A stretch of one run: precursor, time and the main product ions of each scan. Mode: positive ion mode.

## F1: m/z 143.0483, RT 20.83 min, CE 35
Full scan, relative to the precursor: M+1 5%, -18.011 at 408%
strong (>30%): 120.0238
medium (5-30%): 97.0081 137.9981 136.0456 120.0325 118.0350 138.0344 95.0497 119.9880 139.9450 60.9583 95.9367

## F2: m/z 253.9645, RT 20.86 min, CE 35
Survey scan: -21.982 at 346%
strong (>30%): 212.9382 230.9486 248.9466
medium (5-30%): 253.9652
weak (<5%): 226.9785 160.0516 243.1666 145.1309 74.0710 64.9844 52.9390 85.0959

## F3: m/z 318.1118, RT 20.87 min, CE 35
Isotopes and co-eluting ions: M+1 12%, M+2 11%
strong (>30%): 313.1064 290.0905 295.0959 248.0437
medium (5-30%): 270.0643 254.0333 288.0752 318.1117 272.0804 230.0330 272.0440 201.0064 268.0486 219.0171 286.0599 294.9381 128.0561
weak (<5%): 293.0807

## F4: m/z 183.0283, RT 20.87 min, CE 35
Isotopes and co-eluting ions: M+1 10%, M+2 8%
strong (>30%): 155.0067 136.9963 178.0227 160.0123
weak (<5%): 154.0101 135.9997 118.9860 134.9988 153.0093 183.0282 135.9917 110.0715

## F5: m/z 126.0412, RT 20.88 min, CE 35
strong (>30%): 102.0223 103.0256 120.0326 121.0149 121.0359 101.0253 119.0359
medium (5-30%): 85.0515 84.9601 103.0193 62.9584

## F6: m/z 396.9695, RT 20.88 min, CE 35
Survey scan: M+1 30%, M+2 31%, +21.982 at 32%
strong (>30%): 192.9896 326.8869 211.0003 216.0055 234.0157 370.8983 172.2064 363.8719
medium (5-30%): 134.8458 212.0338 155.0359

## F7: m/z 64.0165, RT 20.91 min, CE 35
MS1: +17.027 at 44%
strong (>30%): 50.8414 59.1837

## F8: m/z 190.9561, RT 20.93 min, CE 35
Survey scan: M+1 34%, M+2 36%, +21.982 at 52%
strong (>30%): 190.9564
medium (5-30%): 117.0744 148.1122
weak (<5%): 59.0500 124.9415 77.9207

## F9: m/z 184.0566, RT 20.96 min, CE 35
strong (>30%): 156.0079 137.9975 161.0408 179.0239 155.0069 117.0512 136.9964 161.0134 136.0457
medium (5-30%): 179.0510 118.0352 135.0616 161.0590 143.0302 143.0484 178.0231 119.9879 154.0106

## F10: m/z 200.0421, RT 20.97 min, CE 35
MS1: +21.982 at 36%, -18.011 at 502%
strong (>30%): 177.0264 159.0157 194.9868 135.9998 154.0101 150.9767
medium (5-30%): 176.9802 152.9739 176.9885 168.9871 134.9990 135.9922 176.0254 134.0126 69.0706 200.0427 132.9659 163.8210

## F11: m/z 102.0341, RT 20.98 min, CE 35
strong (>30%): 60.9584 97.0081 79.0185 56.9656
medium (5-30%): 88.0237 74.0971 74.0608 58.0658 78.9975
weak (<5%): 78.9688

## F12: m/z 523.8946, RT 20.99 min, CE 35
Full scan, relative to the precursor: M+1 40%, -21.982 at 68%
strong (>30%): 216.2184 272.9619
medium (5-30%): 471.1235 200.8020 304.8126 73.0919 220.7509 474.5114 170.1440

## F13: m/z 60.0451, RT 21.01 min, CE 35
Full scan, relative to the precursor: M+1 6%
strong (>30%): 60.0452
weak (<5%): 60.0815 60.0673

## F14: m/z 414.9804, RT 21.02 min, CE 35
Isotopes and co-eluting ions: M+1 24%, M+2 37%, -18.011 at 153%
strong (>30%): 119.0860 251.9811 301.9777 391.4420 114.8743 153.1325
medium (5-30%): 287.1750 103.8801

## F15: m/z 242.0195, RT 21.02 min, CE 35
strong (>30%): 213.9982 195.9877 218.9666 219.0039 237.0154
medium (5-30%): 212.9976 213.9888 194.9870 172.1162 236.9683 236.9478 226.9866 151.9767 156.9294 232.0003 77.0031

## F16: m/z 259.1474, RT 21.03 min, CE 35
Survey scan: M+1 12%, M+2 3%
strong (>30%): 216.0714 212.9760 235.9925 212.9885 209.9674
medium (5-30%): 212.9602 236.0038 248.9434 217.1585 230.9324 230.9991 75.9358 191.9572 141.0483 194.9784 199.9658 142.1535

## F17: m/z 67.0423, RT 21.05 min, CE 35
strong (>30%): 67.0423 61.6964 63.0672 61.3204 62.2751 57.4415 51.5598

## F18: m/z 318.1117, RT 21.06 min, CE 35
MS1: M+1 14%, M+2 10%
strong (>30%): 313.1064 295.0959 290.0904 248.0436
medium (5-30%): 254.0333 270.0642 288.0751 272.0798 272.0437 230.0333 318.1120 219.0171 268.0487 286.0594 294.9376 201.0070
weak (<5%): 268.9469 293.0793

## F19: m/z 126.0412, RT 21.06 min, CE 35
strong (>30%): 102.0224 103.0258 101.0255 120.0327 121.0152 121.0360 119.0361 85.0515
medium (5-30%): 120.0144 84.9602

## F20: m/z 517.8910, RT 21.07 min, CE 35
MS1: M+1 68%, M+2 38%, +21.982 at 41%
strong (>30%): 378.9087 258.7529 322.8571 129.0090 68.8886 302.2505 315.0063

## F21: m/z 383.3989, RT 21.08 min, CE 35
strong (>30%): 218.7931 289.9264 266.9567 248.9469 267.9576 290.9250 308.9330 357.9199 282.9351 143.8795 320.1504 180.0915 104.9337 203.8553 229.8095
medium (5-30%): 169.1970 84.9148 59.0024

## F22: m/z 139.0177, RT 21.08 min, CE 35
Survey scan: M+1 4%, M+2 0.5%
strong (>30%): 56.9655
medium (5-30%): 116.0019 134.0125 97.9918 134.0298 111.0862

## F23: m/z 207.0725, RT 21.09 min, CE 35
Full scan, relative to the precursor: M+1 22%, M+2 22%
strong (>30%): 143.0302 198.9710 161.0407 100.0247 105.0346 171.0737
medium (5-30%): 58.0669 162.9452 68.8983 74.9175 55.0262

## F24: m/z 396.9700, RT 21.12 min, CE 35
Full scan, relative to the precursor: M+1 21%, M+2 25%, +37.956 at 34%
strong (>30%): 192.9894 326.8867 216.0053 234.0165 210.9995 274.9597 391.1897 99.8763 189.8986
medium (5-30%): 305.0491 370.8969 386.4358 313.8331

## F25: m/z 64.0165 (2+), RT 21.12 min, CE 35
strong (>30%): 66.8336 122.1302 75.2895 59.3699 54.9664 74.6283 52.9564 68.1711

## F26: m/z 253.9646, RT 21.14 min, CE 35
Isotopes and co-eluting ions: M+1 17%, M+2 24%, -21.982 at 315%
strong (>30%): 230.9487 212.9382 248.9467
medium (5-30%): 253.9646
weak (<5%): 57.0707

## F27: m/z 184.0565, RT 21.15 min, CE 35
strong (>30%): 156.0079 137.9974 161.0407 179.0238 155.0068 117.0512 136.9963
medium (5-30%): 161.0137 135.0616 179.0510 136.0456 118.0351 161.0591 178.0229 143.0301 143.0484 160.0124 119.9877

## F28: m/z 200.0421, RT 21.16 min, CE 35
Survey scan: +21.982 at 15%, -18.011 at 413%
strong (>30%): 177.0263 154.0102 159.0157 135.9998 194.9865
medium (5-30%): 150.9762 176.9798 132.9660 152.9735 134.0126 176.9509 168.9869 200.0425 176.9881 134.9632 156.9760 112.1204 73.1075

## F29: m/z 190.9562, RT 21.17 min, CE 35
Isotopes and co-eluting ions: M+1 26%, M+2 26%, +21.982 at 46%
strong (>30%): 190.9563
weak (<5%): 150.8278 165.1234

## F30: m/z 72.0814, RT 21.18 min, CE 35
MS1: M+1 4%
strong (>30%): 72.0815
medium (5-30%): 55.0550 57.0581
weak (<5%): 56.0502

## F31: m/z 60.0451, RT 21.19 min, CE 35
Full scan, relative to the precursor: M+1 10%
strong (>30%): 60.0452
weak (<5%): 60.0815 60.0673

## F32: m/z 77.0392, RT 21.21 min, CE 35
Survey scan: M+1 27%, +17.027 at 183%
strong (>30%): 51.0237 77.0392 57.1242 73.3215 55.3133
medium (5-30%): 50.0159 70.2248 73.6227

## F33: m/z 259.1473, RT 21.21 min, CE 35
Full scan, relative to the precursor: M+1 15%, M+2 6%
strong (>30%): 214.1273 212.9761 235.9920 214.1404 212.9886 236.0048
medium (5-30%): 209.9676 230.9329 253.9686 230.9988 217.1588 194.9784 248.9440 149.1411 194.9182 76.0549 105.0120

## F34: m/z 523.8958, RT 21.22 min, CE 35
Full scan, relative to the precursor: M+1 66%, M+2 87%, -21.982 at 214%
strong (>30%): 272.9614
medium (5-30%): 379.1878 118.9569 421.1854 480.1340 464.3883 483.7394 343.7180 127.0266 127.0387 436.9384

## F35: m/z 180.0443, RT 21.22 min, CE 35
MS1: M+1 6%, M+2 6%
strong (>30%): 153.0094 134.9989 176.0254 158.0149
weak (<5%): 116.9885

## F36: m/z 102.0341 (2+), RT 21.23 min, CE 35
strong (>30%): 60.9584 97.0080 79.0184 56.9655
medium (5-30%): 74.0971 88.0237 74.0607 120.0238 67.5105 78.9976 58.0660 76.5157 59.0611 90.5263 66.4648 79.0208
weak (<5%): 123.6984 120.0320

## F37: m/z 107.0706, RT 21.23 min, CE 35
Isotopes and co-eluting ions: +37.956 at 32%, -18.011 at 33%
strong (>30%): 105.0702 91.0547 55.0475

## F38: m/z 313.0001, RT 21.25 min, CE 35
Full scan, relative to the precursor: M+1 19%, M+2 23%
strong (>30%): 91.0548 176.0253 215.9886 158.0149 304.9157 286.9060 153.0094 289.9397 199.0417 149.0235 181.0304 216.0017 134.9992
medium (5-30%): 307.9380 310.6810 271.9289 128.0645 64.9088

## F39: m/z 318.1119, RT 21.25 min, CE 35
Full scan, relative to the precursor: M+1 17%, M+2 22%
strong (>30%): 313.1064 290.0905 295.0957 248.0436
medium (5-30%): 254.0331 270.0640 288.0748 272.0799 272.0442 230.0332 219.0171 318.1128 286.0590 268.0485
weak (<5%): 128.0559 294.9366 146.0658 201.0070

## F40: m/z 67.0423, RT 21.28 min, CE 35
strong (>30%): 67.0423 58.8174 63.8669 51.8060

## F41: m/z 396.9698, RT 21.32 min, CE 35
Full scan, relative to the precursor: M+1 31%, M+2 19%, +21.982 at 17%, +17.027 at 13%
strong (>30%): 214.2542
medium (5-30%): 192.9896 216.0058 326.8876 211.0000 370.8991 393.3783 234.0167 274.9612 163.0166 82.0599 110.0251 78.9209 71.9934

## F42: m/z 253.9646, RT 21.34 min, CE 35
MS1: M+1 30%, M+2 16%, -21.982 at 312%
strong (>30%): 230.9488 212.9384 248.9469
medium (5-30%): 253.9646
weak (<5%): 203.9593 61.9409 201.1450 203.8757 191.1131 69.0706 145.8910

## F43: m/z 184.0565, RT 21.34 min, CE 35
strong (>30%): 156.0078 137.9974 161.0407 179.0238 155.0068 117.0511
medium (5-30%): 161.0132 135.0617 136.9965 118.0351 179.0513 136.0456 143.0302 161.0591 178.0233 178.9341 143.0487 160.9234

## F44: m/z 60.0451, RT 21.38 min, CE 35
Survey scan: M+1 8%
strong (>30%): 60.0451
weak (<5%): 60.0815

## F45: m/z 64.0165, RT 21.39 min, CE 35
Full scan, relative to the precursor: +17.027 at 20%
strong (>30%): 63.1000

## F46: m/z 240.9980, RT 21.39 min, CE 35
strong (>30%): 212.9978 194.9869 218.0029 236.0141
medium (5-30%): 217.9698 150.9765 212.9883 171.1127 173.9924 168.9869 125.1076 132.9661 219.1213
weak (<5%): 232.9469 192.0032 193.9898 216.9692 230.9987

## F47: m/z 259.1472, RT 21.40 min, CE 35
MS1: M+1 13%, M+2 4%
strong (>30%): 235.9919 212.9761 212.9885 221.0938 236.0045 209.9673 230.9330
medium (5-30%): 212.9606 230.9636 116.9935 147.1166 230.9985 178.8150 235.9707 57.0706 95.0643 80.0407 76.0267

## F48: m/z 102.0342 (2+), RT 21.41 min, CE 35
strong (>30%): 60.9584 97.0080 79.0185 56.9656
medium (5-30%): 88.0236 120.0239 74.0971 74.0607 67.5105 76.5158 58.0659 78.9976 120.0327 90.5262 70.0132
weak (<5%): 57.0706 84.0812 69.1431

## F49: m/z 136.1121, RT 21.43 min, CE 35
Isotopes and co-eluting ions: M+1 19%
strong (>30%): 136.1121
weak (<5%): 121.0889

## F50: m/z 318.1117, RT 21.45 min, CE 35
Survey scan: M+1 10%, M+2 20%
strong (>30%): 313.1064 290.0904 295.0958 248.0437
medium (5-30%): 254.0331 270.0641 272.0796 288.0748 272.0435 230.0331 219.0176 318.1114 286.0595 268.0490
weak (<5%): 201.0067 294.9371 128.0559 146.0658

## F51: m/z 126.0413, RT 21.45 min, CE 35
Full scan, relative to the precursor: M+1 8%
strong (>30%): 121.0151 102.0223 120.0327 101.0255 103.0257 119.0357 121.0361
medium (5-30%): 85.0515 103.0195 121.0303 84.9601 120.0144

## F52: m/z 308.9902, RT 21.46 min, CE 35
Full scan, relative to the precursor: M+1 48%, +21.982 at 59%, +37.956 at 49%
strong (>30%): 192.9895 210.9998 216.0051 215.9721 234.0165
medium (5-30%): 239.0211 214.9716 226.9710 226.9832 189.1919 110.9108 231.8200

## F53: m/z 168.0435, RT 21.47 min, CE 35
strong (>30%): 145.0277 102.0223 120.0327 163.0381
medium (5-30%): 122.0119 140.0222 84.0119 163.0200 168.0436 143.0487
weak (<5%): 125.0379 101.0256 78.0224 127.0175 104.0015 118.0351 100.0248 121.0154

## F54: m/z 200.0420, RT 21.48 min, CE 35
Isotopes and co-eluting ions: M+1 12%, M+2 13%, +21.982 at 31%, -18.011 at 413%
strong (>30%): 177.0262 154.0100 159.0155 194.9868 135.9995 150.9764
medium (5-30%): 153.0095 176.9803 132.9659 152.9738 176.9886 176.0257 117.9815 176.9509 113.1074 135.9918 134.0126 200.0424

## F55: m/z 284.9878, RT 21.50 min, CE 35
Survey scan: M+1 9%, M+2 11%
strong (>30%): 128.9536 173.9925 214.9713 192.9890 69.1035 72.0684 65.0716 100.9562 69.0951 255.2722

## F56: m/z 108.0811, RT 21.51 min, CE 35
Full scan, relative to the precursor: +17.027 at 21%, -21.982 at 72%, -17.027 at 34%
strong (>30%): 108.0811
weak (<5%): 75.4680 56.5335 54.1094 98.4116 65.0984 61.4079 55.7797 70.5476 98.4154

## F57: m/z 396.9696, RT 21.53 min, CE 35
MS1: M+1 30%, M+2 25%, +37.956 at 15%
strong (>30%): 219.1910 326.8858 192.9896 216.0055 211.0001 234.0162 370.8987
medium (5-30%): 369.6936 98.9968 192.0353 51.9343 106.0954

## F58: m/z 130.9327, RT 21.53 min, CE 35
strong (>30%): 130.9329 87.0921
medium (5-30%): 75.0558 107.9511 88.0762

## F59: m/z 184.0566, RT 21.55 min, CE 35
strong (>30%): 156.0077 137.9974 161.0406 155.0069 179.0239 117.0511 135.0614
medium (5-30%): 118.0350 136.9964 161.0135 136.0455 143.0300 179.0514 119.9876 161.0590 143.0485 100.0247 178.9337

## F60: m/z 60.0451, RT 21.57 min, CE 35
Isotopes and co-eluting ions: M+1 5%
strong (>30%): 60.0451
weak (<5%): 60.0815

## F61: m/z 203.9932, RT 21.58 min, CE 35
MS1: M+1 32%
strong (>30%): 154.9980 178.0141
medium (5-30%): 173.0087 180.9091 198.9201 136.9878 160.0034
weak (<5%): 101.0256 188.7704 54.0770 84.0258

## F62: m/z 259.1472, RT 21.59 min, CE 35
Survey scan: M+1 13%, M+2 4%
strong (>30%): 212.9763 235.9922 212.9886 236.0047 221.0921 209.9675
medium (5-30%): 230.9332 217.1588 212.9618 248.9438 138.9469 221.1031 231.0004 211.1856 225.2182 60.9660 186.7921 126.9781

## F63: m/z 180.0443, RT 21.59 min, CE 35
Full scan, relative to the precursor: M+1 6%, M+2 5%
strong (>30%): 153.0094 134.9989 176.0255 158.0149
medium (5-30%): 116.9885

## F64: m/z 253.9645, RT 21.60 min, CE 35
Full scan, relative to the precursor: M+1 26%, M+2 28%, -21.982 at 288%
strong (>30%): 230.9488 212.9382 248.9465
medium (5-30%): 253.9641
weak (<5%): 173.1456 193.2400 59.0807 69.9081

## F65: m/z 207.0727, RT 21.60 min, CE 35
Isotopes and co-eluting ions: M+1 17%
strong (>30%): 143.0300 100.0248 198.9709 179.0061
medium (5-30%): 161.0408 118.0354 57.0810 72.0185

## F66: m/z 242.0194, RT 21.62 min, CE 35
strong (>30%): 195.9878 213.9986 218.9666 219.0040 237.0147
medium (5-30%): 213.9891 194.9875 212.9980 236.9367 236.9685 151.9778 214.9720 236.9484 225.2632 212.9875 78.9916 192.9899 133.8709

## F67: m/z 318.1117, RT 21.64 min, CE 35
strong (>30%): 313.1065 290.0905 295.0958 248.0438
medium (5-30%): 254.0330 270.0642 230.0332 272.0795 272.0436 288.0747 268.0487 219.0175 318.1122 201.0070 218.7782 286.0592
weak (<5%): 294.9366 293.0809

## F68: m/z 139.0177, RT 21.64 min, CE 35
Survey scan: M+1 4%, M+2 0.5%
strong (>30%): 56.9656 97.9917 116.0021
medium (5-30%): 134.0126 95.1215 126.0217 122.0979 56.0522

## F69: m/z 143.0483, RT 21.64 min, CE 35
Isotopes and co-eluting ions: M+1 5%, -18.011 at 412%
strong (>30%): 120.0238
medium (5-30%): 118.0350 120.0327 137.9977 97.0081 136.0453 102.0222 60.9584 95.0495 78.9689 138.0339 91.9406 71.0987

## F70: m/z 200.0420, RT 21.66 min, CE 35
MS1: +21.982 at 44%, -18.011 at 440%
strong (>30%): 177.0263 154.0103 159.0156 136.0002 194.9872 150.9767
medium (5-30%): 176.9807 200.0425 152.9740 176.9511 176.0253 132.9662 135.9922 153.0095 168.9870 134.9985 134.9634 99.9710

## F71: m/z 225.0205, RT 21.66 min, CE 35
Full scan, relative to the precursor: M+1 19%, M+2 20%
strong (>30%): 176.0254 158.0149 153.0094 134.9989
medium (5-30%): 96.0812 208.1806 199.0414 181.0309 179.0055
weak (<5%): 175.9921 139.1234 70.0657 202.0218 113.1076 116.9884 198.9709 98.9784 72.0995

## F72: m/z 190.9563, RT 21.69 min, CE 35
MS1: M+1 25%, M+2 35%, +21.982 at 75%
strong (>30%): 190.9563
weak (<5%): 173.8856 173.0968 111.0339 79.0050

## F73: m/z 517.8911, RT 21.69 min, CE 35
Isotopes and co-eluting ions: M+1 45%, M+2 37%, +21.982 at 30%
strong (>30%): 227.0004 63.8994 443.9618 82.0433

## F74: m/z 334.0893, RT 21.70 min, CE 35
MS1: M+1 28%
strong (>30%): 288.0574 306.0681
medium (5-30%): 216.8692 311.0728 286.0416 216.8568 301.9764 270.0463 310.9147 304.0526 329.0843 264.0204 265.8801
weak (<5%): 275.0036 56.9656 227.2738

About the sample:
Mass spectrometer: Q Exactive
Study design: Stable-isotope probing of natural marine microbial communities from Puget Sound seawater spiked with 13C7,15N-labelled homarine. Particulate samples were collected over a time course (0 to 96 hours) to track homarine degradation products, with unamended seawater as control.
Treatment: 13C7,15N-labelled homarine
Dose: 90 nM
Material: marine particulate matter on filter
Latitude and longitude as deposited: 48.15 N, 123.01 W
Method: HILIC positive mode DDA
Time: 12 hours
Setting: Puget Sound seawater, 8 m depth, summer
Title: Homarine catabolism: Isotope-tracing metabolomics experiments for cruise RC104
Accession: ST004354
